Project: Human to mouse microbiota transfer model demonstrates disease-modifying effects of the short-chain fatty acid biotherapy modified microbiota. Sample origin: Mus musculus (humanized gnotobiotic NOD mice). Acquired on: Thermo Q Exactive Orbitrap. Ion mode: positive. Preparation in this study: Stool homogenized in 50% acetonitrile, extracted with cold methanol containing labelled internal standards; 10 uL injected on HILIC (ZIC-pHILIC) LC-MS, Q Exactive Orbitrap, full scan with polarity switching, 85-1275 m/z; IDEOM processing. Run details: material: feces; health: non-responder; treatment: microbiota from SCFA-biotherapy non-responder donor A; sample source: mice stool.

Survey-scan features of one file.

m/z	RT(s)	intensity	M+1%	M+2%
547.311	281	3.0e6	33	-
466.292	281	2.9e6	-	-
510.328	281	2.8e6	-	-
450.297	281	2.6e6	-	-
400.270	281	2.1e6	36	-
571.307	281	1.8e6	-	-
482.259	281	1.7e6	-	-
539.345	281	1.7e6	-	-
285.182	281	1.5e6	-	-
350.208	281	1.5e6	-	-
349.259	281	1.5e6	-	-
367.211	281	1.4e6	-	-
472.327	281	1.4e6	-	-
501.322	281	1.4e6	-	-
424.279	281	1.3e6	-	-
569.290	281	1.2e6	-	-
384.239	281	1.1e6	-	-
434.257	282	4.9e6	25	-
436.270	282	4.4e6	38	-
603.304	282	3.9e6	47	-
412.239	282	3.1e6	-	-
402.250	282	2.6e6	-	-
325.201	282	2.1e6	-	-
404.265	282	1.7e6	-	-
458.276	282	1.7e6	-	-
385.220	282	1.7e6	-	-
351.216	282	1.7e6	-	-
404.211	282	1.6e6	-	-
369.227	282	1.6e6	-	-
292.213	282	1.6e6	-	-
423.275	282	1.5e6	-	-
349.201	282	1.4e6	-	-
406.224	282	1.4e6	-	-
650.342	282	1.3e6	-	-
424.235	282	1.3e6	-	-
511.256	282	1.3e6	-	-
378.249	282	1.2e6	-	-
388.188	282	1.2e6	-	-
396.243	282	1.2e6	-	-
555.342	282	1.1e6	-	-
611.346	282	1.1e6	-	-
635.342	282	1.1e6	-	-
414.252	282	1.1e6	-	-
332.219	282	1.0e6	-	-
589.287	282	1.0e6	-	-
366.203	282	1.0e6	-	-
347.244	283	3.0e6	-	-
329.233	283	1.4e6	-	-
251.165	283	1.3e6	-	-
403.254	283	1.3e6	-	-
484.302	283	1.2e6	-	-
400.235	283	1.1e6	-	-
496.305	283	1.1e6	-	-
567.281	283	1.1e6	-	-
591.311	283	1.0e6	-	-
382.224	283	9.7e5	-	-
364.270	284	3.2e6	-	-
586.343	284	2.0e6	45	-
375.330	288	1.2e6	-	-
483.334	289	9.9e5	-	-
520.366	289	2.0e6	-	-
376.223	289	1.0e6	-	-
457.368	290	4.1e6	-	-
357.301	290	2.3e6	-	-
300.290	290	1.7e6	-	-
503.338	290	1.2e6	-	-
427.357	290	1.1e6	-	-
424.307	291	3.0e6	-	-
459.383	291	1.5e6	-	-
534.336	291	1.3e6	-	-
335.259	291	1.1e6	-	-
537.289	291	9.6e5	-	-
364.189	292	2.1e6	-	-
490.291	292	1.1e6	-	-
439.358	293	3.1e6	36	-
341.171	293	2.4e6	-	-
477.272	293	1.6e6	-	-
426.257	293	1.6e6	-	-
504.370	293	1.1e6	-	-
279.173	294	2.4e6	-	-
458.373	294	1.4e6	-	-
257.082	294	9.8e5	-	-
281.092	294	9.5e5	-	-
373.276	296	1.8e6	-	-
355.265	296	1.6e6	-	-
328.223	296	1.4e6	-	-
257.175	296	1.2e6	-	-
643.372	297	1.1e6	-	-
360.214	297	1.0e6	-	-
325.177	298	2.1e6	-	-
292.213	298	1.8e6	-	-
391.287	298	1.5e6	-	-
350.173	298	1.5e6	-	-
316.224	298	1.2e6	-	-
403.254	298	1.1e6	-	-
350.207	298	9.6e5	-	-
434.258	298	3.2e6	-	-
364.270	298	2.8e6	-	-
545.291	298	2.2e6	-	-
469.311	298	2.1e6	-	-
373.200	298	1.9e6	-	-
400.270	298	1.9e6	-	-
333.207	298	1.7e6	-	-
496.305	298	1.6e6	-	-
372.239	298	1.6e6	-	-
458.276	298	1.5e6	-	-
366.204	298	1.4e6	-	-
332.219	298	1.4e6	-	-
338.173	298	1.3e6	-	-
319.166	298	1.3e6	-	-
246.190	298	1.3e6	-	-
322.178	298	1.1e6	-	-
361.222	298	1.0e6	-	-
461.194	298	1.0e6	-	-
332.183	299	4.8e6	18	37
291.196	299	4.2e6	-	-
347.244	299	3.6e6	-	-
327.217	299	3.1e6	-	-
466.292	299	2.0e6	-	-
425.240	299	1.9e6	-	-
360.238	299	1.9e6	-	-
302.209	299	1.9e6	-	-
337.177	299	1.7e6	-	-
410.224	299	1.5e6	-	-
245.139	299	1.5e6	-	-
484.303	299	1.4e6	-	-
341.195	299	1.4e6	-	-
407.182	299	1.3e6	-	-
520.279	299	1.3e6	-	-
376.233	299	1.3e6	-	-
289.179	299	1.2e6	-	-
237.149	299	1.2e6	-	-
538.288	299	1.2e6	-	-
573.325	299	1.1e6	-	-
321.183	299	1.0e6	-	-
137.097	299	1.0e6	-	-
360.194	299	1.0e6	-	-
370.226	299	9.9e5	-	-
391.210	300	4.4e6	-	-
263.141	300	2.9e6	-	-
378.249	300	2.7e6	-	-
265.156	300	2.3e6	-	-
424.208	300	1.9e6	-	-
358.199	300	1.9e6	-	-
409.222	300	1.8e6	-	-
467.251	300	1.8e6	-	-
345.228	300	1.8e6	-	-
415.219	300	1.7e6	-	-
442.200	300	1.6e6	-	-
504.265	300	1.6e6	-	-
369.167	300	1.5e6	-	-
340.188	300	1.5e6	-	-
354.204	300	1.5e6	-	-
323.199	300	1.5e6	-	-
362.172	300	1.5e6	-	-
427.231	300	1.4e6	-	-
491.248	300	1.3e6	-	-
349.176	300	1.2e6	-	-
388.234	300	1.2e6	-	-
239.165	300	1.2e6	-	-
423.224	300	1.2e6	-	-
358.223	300	1.1e6	-	-
420.259	300	1.1e6	-	-
288.181	300	1.1e6	-	-
351.193	300	9.5e5	-	-
326.174	301	2.6e6	-	-
518.262	301	2.5e6	-	-
408.213	301	2.1e6	-	-
336.193	301	1.9e6	-	-
271.166	301	1.8e6	-	-
507.283	301	1.6e6	-	-
452.240	301	1.6e6	-	-
343.212	301	1.5e6	-	-
347.161	301	1.5e6	-	-
442.317	301	1.3e6	-	-
388.187	301	1.3e6	-	-
307.167	301	1.1e6	-	-
275.162	301	1.0e6	-	-
400.233	301	9.5e5	-	-
495.246	302	1.2e6	-	-
422.186	302	1.2e6	-	-
445.264	302	1.2e6	-	-
409.197	302	1.2e6	-	-
319.142	302	1.2e6	-	-
255.160	302	1.1e6	-	-
437.195	302	1.1e6	-	-
331.190	302	1.0e6	-	-
361.198	302	9.6e5	-	-
318.167	303	2.0e6	-	-
431.216	303	1.3e6	-	-
363.238	303	1.2e6	-	-
397.208	303	1.1e6	-	-
355.187	304	4.7e6	-	-
425.192	304	2.1e6	-	-
395.182	304	1.9e6	-	-
379.187	304	1.3e6	-	-
325.139	304	1.3e6	-	-
298.177	304	1.3e6	-	-
380.265	304	1.2e6	-	-
298.148	304	1.2e6	-	-
402.155	304	9.7e5	-	-
389.171	305	2.1e6	-	-
389.201	305	1.8e6	-	-
320.163	305	1.1e6	-	-
416.172	306	1.0e6	-	-
374.236	307	1.7e6	-	-
307.152	307	1.6e6	-	-
434.182	307	1.5e6	-	-
479.215	308	2.9e6	-	-
385.214	308	2.7e6	-	-
249.126	308	1.5e6	-	-
410.183	308	1.2e6	-	-
394.295	308	1.1e6	-	-
427.355	308	9.6e5	-	-
256.264	308	9.5e5	-	-
377.267	308	1.6e6	-	-
304.153	308	9.8e5	-	-
426.250	309	2.0e6	-	-
386.218	309	1.6e6	-	-
269.150	309	1.6e6	-	-
413.173	309	1.4e6	-	-
483.334	309	1.1e6	-	-
225.190	309	1.1e6	-	-
441.204	310	2.8e6	-	-
359.161	310	1.1e6	-	-
222.113	311	2.2e6	-	-
432.166	311	2.0e6	-	-
376.139	311	1.9e6	-	-
440.361	311	1.5e6	-	-
418.151	311	1.3e6	-	-
283.166	311	1.1e6	-	-
237.149	311	1.1e6	-	-
247.154	311	1.1e6	-	-
333.145	312	1.5e6	-	-
301.140	312	1.1e6	-	-
317.150	312	1.0e6	-	-
232.155	312	9.7e5	-	-
353.171	313	2.4e6	-	-
365.172	313	1.7e6	-	-
405.169	313	1.5e6	-	-
395.300	313	1.4e6	-	-
194.118	313	1.3e6	-	-
345.145	313	1.2e6	-	-
209.154	313	1.2e6	-	-
288.193	313	1.1e6	-	-
361.177	313	1.0e6	-	-
359.182	313	1.0e6	-	-
391.187	313	9.6e5	-	-
311.161	314	3.4e6	-	-
364.139	314	3.0e6	-	-
323.160	314	2.3e6	-	-
408.312	314	2.1e6	-	-
321.145	314	2.0e6	-	-
232.098	314	2.0e6	-	-
377.192	314	1.9e6	-	-
346.129	314	1.6e6	-	-
309.182	314	1.3e6	-	-
332.150	314	1.3e6	-	-
204.124	314	1.3e6	-	-
296.162	314	1.2e6	-	-
375.190	314	1.2e6	-	-
318.134	314	1.2e6	-	-
315.156	314	1.2e6	-	-
244.202	314	1.1e6	-	-
320.149	314	1.1e6	-	-
257.114	314	1.1e6	-	-
225.149	314	9.7e5	-	-
377.171	315	3.5e6	23	-
335.161	315	3.0e6	-	-
350.123	315	2.8e6	-	-
257.150	315	2.1e6	-	-
363.156	315	2.1e6	-	-
414.156	315	1.5e6	-	-
278.197	315	1.4e6	-	-
373.175	315	1.3e6	-	-
404.134	315	1.3e6	-	-
304.212	315	1.2e6	-	-
320.186	315	9.5e5	-	-
307.167	315	9.5e5	-	-
387.156	315	9.5e5	-	-
336.143	316	3.0e6	-	-
309.159	316	2.6e6	-	-
327.156	316	2.0e6	-	-
375.156	316	1.3e6	-	-
334.128	317	2.0e6	-	-
283.129	317	1.8e6	-	-
391.153	317	1.3e6	-	-
428.328	317	1.1e6	-	-
295.082	317	1.0e6	-	-
384.166	317	9.7e5	-	-
471.348	318	1.5e6	-	-
406.150	318	1.3e6	-	-
828.511	318	1.3e6	-	-
360.142	318	1.2e6	-	-
443.380	318	1.0e6	-	-
254.139	318	9.9e5	-	-
394.197	318	1.7e6	-	-
209.118	318	1.7e6	-	-
285.147	318	1.5e6	-	-
266.139	318	1.5e6	-	-
324.108	318	1.1e6	-	-
224.129	318	1.1e6	-	-
392.134	318	1.1e6	-	-
429.373	318	1.1e6	-	-
367.151	319	1.6e6	-	-
381.118	319	1.5e6	-	-
243.100	319	1.2e6	-	-
305.150	319	1.2e6	-	-
276.123	319	1.1e6	-	-
424.366	319	1.1e6	-	-
326.208	319	9.7e5	-	-
439.358	320	4.3e6	-	-
402.155	320	1.4e6	-	-
274.108	320	1.3e6	-	-
316.119	320	1.1e6	-	-
468.307	320	1.1e6	-	-
415.187	320	1.1e6	-	-
419.182	320	1.1e6	-	-
348.108	320	1.0e6	-	-
322.127	321	3.2e6	-	-
498.325	321	2.2e6	38	-
422.181	321	1.2e6	-	-
460.290	321	1.1e6	-	-
314.174	321	9.8e5	-	-
458.372	322	2.8e6	-	-
239.139	322	2.7e6	-	-
308.149	322	2.3e6	-	-
455.353	322	2.0e6	-	-
394.150	322	1.8e6	-	-
549.293	322	1.6e6	-	-
420.167	322	1.3e6	-	-
312.158	322	1.2e6	-	-
453.343	322	1.2e6	-	-
390.155	322	1.2e6	-	-
172.134	322	1.2e6	-	-
433.166	322	1.1e6	-	-
330.135	322	1.0e6	-	-
256.118	323	3.2e6	-	-
335.126	323	1.2e6	-	-
431.278	323	1.0e6	-	-
242.114	324	4.0e6	-	-
320.112	324	2.1e6	-	-
144.102	324	1.7e6	-	-
352.176	324	1.7e6	-	-
423.180	324	1.5e6	-	-
293.150	324	1.4e6	-	-
291.134	324	1.4e6	-	-
329.171	324	1.2e6	-	-
408.166	325	1.7e6	-	-
240.069	325	1.6e6	-	-
319.128	325	1.4e6	-	-
336.108	325	1.1e6	-	-
557.300	325	1.1e6	-	-
393.167	325	1.0e6	-	-
239.150	325	9.9e5	-	-
326.123	326	2.0e6	-	-
397.173	326	1.0e6	-	-
356.189	326	9.7e5	-	-
331.129	326	9.6e5	-	-
279.135	327	4.2e6	-	-
295.166	327	3.3e6	-	-
396.166	327	1.5e6	-	-
329.114	327	1.5e6	-	-
259.129	327	1.5e6	-	-
378.155	327	1.4e6	-	-
273.124	327	1.2e6	-	-
658.199	327	1.1e6	-	-
387.155	327	9.7e5	-	-
195.123	328	3.3e6	-	-
237.124	328	2.0e6	-	-
380.171	328	1.6e6	-	-
398.145	328	1.4e6	-	-
302.103	328	1.4e6	-	-
379.102	328	1.2e6	-	-
220.098	328	1.1e6	-	-
450.176	328	2.3e6	-	-
188.129	328	2.2e6	-	-
271.191	328	1.4e6	-	-
356.134	328	1.4e6	-	-
301.140	328	1.3e6	-	-
298.164	328	1.1e6	-	-
409.166	328	1.0e6	-	-
403.186	328	1.0e6	-	-
193.123	329	3.4e6	-	-
217.155	329	2.7e6	-	-
366.154	329	2.1e6	-	-
300.157	329	1.2e6	-	-
229.182	329	1.2e6	-	-
299.126	329	1.0e6	-	-
404.172	329	1.0e6	-	-
313.139	329	9.7e5	-	-
338.122	330	3.6e6	-	-
269.175	330	3.5e6	-	-
309.144	330	1.7e6	-	-
421.206	330	1.4e6	-	-
307.129	330	1.3e6	-	-
133.101	330	1.1e6	-	-
423.363	331	3.0e6	-	-
273.075	331	2.5e6	-	-
324.158	331	2.4e6	-	-
